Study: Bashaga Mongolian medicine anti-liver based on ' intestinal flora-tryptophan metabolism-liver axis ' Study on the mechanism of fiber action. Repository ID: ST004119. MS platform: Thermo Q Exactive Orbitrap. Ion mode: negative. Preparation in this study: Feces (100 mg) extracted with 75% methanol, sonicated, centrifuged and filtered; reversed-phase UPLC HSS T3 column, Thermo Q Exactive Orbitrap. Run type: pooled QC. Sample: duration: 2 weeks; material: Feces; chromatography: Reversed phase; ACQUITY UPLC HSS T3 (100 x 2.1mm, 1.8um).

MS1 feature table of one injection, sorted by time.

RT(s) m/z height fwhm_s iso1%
662 245.002 4.1e4 26 -
662 429.337 2.7e4 13 -
662 245.902 2.3e4 11 -
664 216.880 4.8e5 8 -
664 490.151 3.9e5 8 29
664 464.135 3.6e5 8 -
664 218.824 3.2e5 41 -
664 152.885 3.0e5 11 -
664 119.946 2.5e5 56 -
664 120.895 2.3e5 8 -
664 197.807 2.0e5 11 -
664 115.925 1.9e5 26 -
664 218.876 1.8e5 11 -
664 321.043 1.7e5 6 -
664 691.387 1.5e5 13 -
664 195.810 1.5e5 19 -
664 480.242 1.4e5 6 -
664 219.872 1.3e5 15 -
664 176.842 1.3e5 8 -
664 292.779 1.2e5 8 -
664 692.390 1.1e5 13 -
664 363.987 1.0e5 8 -
664 169.833 1.0e5 8 -
664 138.895 1.0e5 15 -
664 220.872 9.7e4 13 -
664 350.928 9.4e4 56 -
664 121.943 9.3e4 41 -
664 285.967 9.2e4 13 -
664 279.009 8.9e4 19 -
664 151.889 8.9e4 13 -
664 613.444 8.8e4 30 -
664 517.262 7.6e4 8 -
664 346.997 6.2e4 15 -
664 183.933 6.1e4 34 -
664 157.970 3.1e4 23 -
664 149.009 2.9e4 21 -
664 377.273 2.8e4 19 -
664 117.018 2.7e4 8 -
667 399.184 2.7e5 6 -
667 513.319 2.7e5 6 -
667 483.242 1.5e5 13 -
667 155.864 1.5e5 26 -
667 202.906 1.2e5 71 -
667 384.236 1.1e5 8 -
667 134.935 1.1e5 34 -
667 426.801 6.7e4 19 -
667 115.887 6.1e4 21 -
667 200.851 6.1e4 41 -
667 214.953 6.0e4 49 -
667 294.775 5.7e4 13 -
669 428.317 3.3e5 9 31
669 153.867 2.1e5 15 -
669 310.842 1.2e5 34 -
669 484.833 9.4e4 17 -
669 357.889 4.3e4 43 -
669 332.932 4.0e4 23 -
671 313.836 2.4e5 73 -
671 244.848 7.6e4 28 -
673 115.915 2.6e5 36 -
673 516.167 2.0e5 11 -
673 295.228 2.0e5 9 -
673 356.047 1.3e5 9 -
673 116.923 1.3e5 36 -
673 316.948 1.3e5 15 -
673 328.052 1.2e5 9 -
673 263.985 1.0e5 6 -
673 370.944 9.8e4 49 -
673 329.028 9.2e4 11 -
673 435.906 8.3e4 13 -
673 116.893 6.7e4 26 -
673 202.928 3.1e4 24 -
675 394.332 4.5e5 9 31
675 146.921 3.2e5 15 -
675 523.070 2.1e5 9 -
675 499.310 1.6e5 15 42
675 115.886 1.4e5 28 -
675 367.918 1.1e5 45 -
675 160.934 1.0e5 22 -
675 128.927 8.3e4 26 -
675 621.473 7.7e4 26 -
675 387.935 6.9e4 21 -
675 227.830 3.9e4 15 -
677 425.306 1.9e5 6 -
677 286.884 1.6e5 9 -
677 202.857 1.4e5 17 -
677 399.856 1.2e5 13 -
677 525.325 1.2e5 15 -
677 100.925 5.0e4 9 -
680 253.794 2.4e5 9 -
680 232.825 1.8e5 43 -
680 513.042 1.7e5 15 -
680 219.825 6.9e4 17 -
680 698.909 3.0e4 43 -
682 455.330 2.7e5 9 -
682 465.358 2.2e5 9 -
682 494.257 2.1e5 6 -
682 521.258 1.8e5 11 -
682 457.329 1.5e5 11 -
682 180.841 9.6e4 26 -
682 169.833 7.5e4 13 -
682 134.936 6.1e4 15 -
684 138.889 3.4e5 24 -
684 525.268 2.7e5 9 -
684 519.278 2.3e5 9 -
684 134.889 2.2e5 13 -
684 134.899 2.2e5 19 -
684 539.057 2.1e5 9 -
684 134.888 2.0e5 28 -
684 137.009 1.6e5 17 -
684 146.927 1.6e5 36 -
684 178.843 1.5e5 26 -
684 152.885 1.4e5 11 -
684 264.944 1.3e5 19 -
684 134.851 1.1e5 41 -
684 301.033 1.0e5 9 -
684 147.962 9.2e4 9 -
684 259.950 7.9e4 24 -
684 136.885 7.2e4 21 -
684 149.009 3.6e4 17 -
684 198.933 3.3e4 17 -
686 165.018 4.7e5 26 -
686 325.184 3.9e5 24 -
686 400.148 3.2e5 9 -
686 115.924 2.9e5 45 -
686 589.447 2.8e5 36 -
686 102.931 2.4e5 21 -
686 549.086 2.4e5 15 -
686 550.088 2.0e5 9 -
686 497.294 2.0e5 15 -
686 248.960 1.9e5 6 -
686 573.452 1.8e5 13 52
686 176.842 1.5e5 11 -
686 481.098 1.5e5 9 -
686 509.294 1.4e5 9 -
686 328.052 1.4e5 15 -
686 557.314 1.3e5 9 -
686 214.859 1.2e5 11 -
686 130.928 1.2e5 21 -
686 285.967 1.1e5 9 -
686 216.944 1.0e5 22 -
686 370.944 9.5e4 9 -
686 479.284 9.5e4 13 -
686 339.200 5.1e4 24 -
686 163.917 5.0e4 19 -
686 200.863 4.1e4 43 -
686 158.938 3.5e4 39 -
686 280.983 3.1e4 32 -
688 117.924 4.0e5 43 -
688 237.817 1.5e5 60 -
688 396.146 1.4e5 30 -
688 178.839 6.8e4 15 -
688 163.025 3.1e4 60 -
690 142.928 4.6e5 79 -
690 141.923 3.9e5 64 -
690 146.921 3.2e5 26 -
690 133.922 2.7e5 28 -
690 115.952 1.3e5 26 -
690 248.922 1.3e5 24 -
690 286.884 1.3e5 26 -
690 163.911 1.2e5 34 -
690 356.047 1.1e5 15 -
690 256.846 1.1e5 17 -
690 299.931 8.7e4 34 -
690 202.928 6.4e4 6 -
690 351.962 2.4e4 13 -
692 115.923 3.2e5 43 -
692 226.830 2.8e5 66 -
692 177.908 1.9e5 17 -
692 452.896 9.9e4 13 -
692 268.779 6.4e4 43 -
694 235.820 4.3e5 41 -
694 220.822 1.2e5 11 -
694 374.879 1.1e5 26 -
694 145.918 7.7e4 28 -
694 566.100 7.0e4 17 -
694 326.188 6.8e4 24 -
694 711.770 5.5e4 15 -
694 289.902 5.1e4 28 -
694 376.877 4.6e4 11 -
694 544.834 4.5e4 28 -
694 227.830 2.7e4 34 -
697 284.841 1.1e5 28 20
697 244.848 1.0e5 19 -
697 626.793 9.5e4 13 -
697 481.123 6.0e4 28 -
697 245.002 5.6e4 11 -
697 231.905 4.5e4 9 -
699 407.189 7.8e4 6 -
699 200.851 5.1e4 36 -
699 202.862 4.0e4 13 -
699 441.934 3.9e4 15 -
701 198.864 2.6e5 36 -
701 371.861 2.2e5 51 -
701 593.478 1.9e5 9 31
701 519.241 1.3e5 26 25
701 310.842 9.6e4 26 -
701 493.768 4.8e4 32 -
701 656.473 4.3e4 6 -
701 228.853 4.2e4 21 -
701 676.439 3.3e4 34 -
701 570.811 3.3e4 15 -
701 218.901 3.2e4 11 -
703 253.793 2.7e5 19 -
703 255.791 1.9e5 19 28
703 456.839 1.6e5 36 -
703 202.857 1.3e5 32 -
703 323.813 9.7e4 19 -
703 254.794 7.6e4 17 -
703 495.315 7.5e4 11 -
703 408.791 7.4e4 21 -
703 654.457 6.4e4 36 -
703 679.350 5.3e4 9 -
703 479.081 4.0e4 11 -
703 571.436 4.0e4 13 -
703 316.779 4.0e4 13 -
703 400.857 3.9e4 28 -
705 541.816 9.6e4 43 -
705 614.952 9.0e4 19 -
705 567.768 7.4e4 23 -
705 233.154 6.7e4 9 -
705 482.791 5.9e4 17 -
705 537.325 4.5e4 13 -
705 578.745 4.4e4 23 -
705 215.845 4.3e4 13 -
705 149.997 2.6e4 17 -
705 238.815 2.6e4 17 -
707 218.852 3.9e4 13 -
707 220.846 3.1e4 17 -
709 906.850 1.3e5 9 -
709 341.269 1.1e5 6 -
709 369.173 7.5e4 13 -
709 495.278 4.7e4 34 -
709 265.148 3.5e4 30 -
712 243.911 1.1e5 21 -
712 368.937 7.3e4 13 -
712 204.924 2.4e4 15 -
714 532.925 4.4e5 19 13
714 558.924 1.4e5 19 -
714 249.997 1.3e5 73 -
714 200.954 5.6e4 13 -
714 209.066 2.3e4 19 -
716 106.040 4.9e5 8 -
716 366.940 2.2e5 19 -
716 245.002 6.3e4 17 -
716 145.051 5.7e4 13 -
716 314.835 5.2e4 11 -
716 225.825 3.4e4 17 -
718 223.872 7.9e4 21 -
718 560.921 7.1e4 17 -
718 527.305 6.6e4 8 -
718 161.884 4.4e4 30 -
718 138.969 3.8e4 24 -
718 537.873 3.6e4 32 -
718 441.934 3.3e4 13 -
720 525.325 1.5e5 11 -
720 502.850 8.2e4 21 -
720 223.798 6.6e4 15 -
720 123.901 4.8e4 15 -
720 221.800 4.8e4 9 -
720 180.988 3.9e4 11 -
720 163.907 3.6e4 26 -
720 245.908 2.4e4 13 -
720 698.909 2.3e4 24 -
722 566.276 9.1e4 15 -
722 485.282 6.9e4 49 -
722 651.254 6.2e4 9 -
722 996.739 6.0e4 51 -
722 261.839 4.5e4 19 -
722 672.805 4.5e4 34 -
722 362.714 4.5e4 21 -
722 109.998 4.0e4 51 -
722 757.781 4.0e4 41 -
724 353.200 1.5e5 13 -
724 505.263 1.2e5 9 -
724 511.273 1.2e5 15 -
724 509.294 5.2e4 38 -
724 360.714 4.9e4 19 -
724 218.901 2.4e4 11 -
727 343.921 3.1e4 24 -
727 240.902 2.9e4 43 -
729 397.169 1.4e5 6 -
729 382.221 1.1e5 6 -
729 479.154 9.7e4 6 -
729 439.321 9.6e4 9 -
729 488.881 5.1e4 21 -
729 575.467 4.8e4 17 -
729 224.803 3.9e4 21 -
729 100.924 3.1e4 47 -
731 517.226 1.3e5 11 33
731 620.835 4.4e4 21 -
731 356.956 4.0e4 36 -
731 322.894 3.2e4 43 -
731 351.962 2.6e4 26 -
733 303.883 7.1e4 17 -
733 560.859 6.7e4 19 -
733 115.913 3.5e4 19 -
735 196.026 1.1e5 34 -
735 241.899 8.2e4 17 -
735 390.904 7.7e4 32 -
735 171.030 6.1e4 17 -
735 645.835 5.0e4 19 -
735 195.905 4.8e4 11 -
735 305.926 3.8e4 36 -
735 119.024 3.7e4 21 -
737 656.831 5.1e5 66 -
737 911.763 1.5e5 53 -
737 243.912 1.3e5 30 -
737 141.020 1.2e5 49 -
737 203.020 1.0e5 36 -
737 587.828 9.4e4 19 -
737 511.310 7.4e4 17 -
737 243.796 5.0e4 51 -
737 194.010 4.3e4 13 -
737 149.986 3.6e4 13 -
739 216.880 2.7e5 9 -
739 247.899 1.9e5 53 -
739 186.905 1.4e5 49 -
739 218.876 1.3e5 9 -
739 221.874 1.1e5 13 -
739 159.886 1.0e5 9 -
739 356.047 8.3e4 15 -
739 107.955 8.2e4 32 -
739 328.052 8.0e4 9 -
739 144.019 7.8e4 30 -
739 237.839 7.6e4 13 -
739 193.086 7.5e4 30 -
739 132.867 7.4e4 15 -
739 221.081 6.5e4 15 -
739 535.858 6.0e4 38 -
739 152.920 5.8e4 13 -
739 158.035 5.4e4 11 -
739 207.914 3.8e4 30 -
739 180.890 2.8e4 32 -
739 175.025 2.8e4 55 -
739 346.930 2.7e4 13 -
741 182.918 3.6e5 15 -
741 226.909 3.5e5 17 -
741 137.023 2.0e5 19 -
741 228.904 1.8e5 15 -
741 235.843 1.7e5 30 -
741 184.914 1.6e5 13 -
741 198.904 9.9e4 17 -
741 253.144 9.3e4 26 -
741 165.916 8.8e4 11 -
741 188.903 8.5e4 19 -
741 116.024 8.4e4 47 -
741 136.025 8.3e4 8 -
741 187.941 6.4e4 17 -
741 204.931 6.3e4 13 -
741 264.945 5.3e4 15 -
744 327.290 2.3e5 8 -
744 121.998 1.4e5 38 -
744 148.969 1.2e5 73 -
744 146.959 8.0e4 53 -
744 147.962 8.0e4 17 -
744 150.990 6.7e4 41 -
744 107.024 6.5e4 45 -
744 146.035 6.4e4 19 -
744 130.040 6.1e4 28 -
744 129.935 5.3e4 13 -
744 197.010 4.8e4 21 -
744 117.019 4.5e4 17 -
744 133.998 4.3e4 28 -
744 236.979 4.1e4 26 -
744 143.921 4.1e4 30 -
744 521.258 2.3e4 15 -
744 190.858 2.3e4 13 -
746 244.896 4.6e5 53 -
746 161.009 4.4e5 38 -
746 741.808 4.3e5 40 -
746 197.906 3.1e5 53 -
746 126.904 3.0e5 81 -
746 106.003 2.7e5 23 -
746 826.786 2.7e5 38 -
746 469.886 2.7e5 58 -
746 220.948 2.6e5 43 -
746 142.923 2.2e5 28 -
746 169.015 1.9e5 43 -
746 218.906 1.8e5 36 -
746 118.926 1.7e5 17 -
746 605.478 1.7e5 21 -
746 199.901 1.6e5 23 -
746 593.478 1.4e5 13 -
746 132.019 1.3e5 40 -
746 511.051 1.3e5 11 -
746 250.891 1.3e5 38 -
746 365.902 1.3e5 26 -
746 177.908 1.2e5 17 -
746 199.025 1.1e5 28 -
746 574.455 1.0e5 8 -
746 140.024 9.6e4 21 -
746 639.841 9.4e4 28 -
746 328.830 9.3e4 15 -
746 121.003 9.2e4 28 -
746 552.898 8.7e4 11 -
746 139.928 8.1e4 28 -
746 475.881 8.0e4 11 -
746 187.025 7.8e4 32 -
746 397.226 7.3e4 6 -
746 403.903 7.0e4 13 -
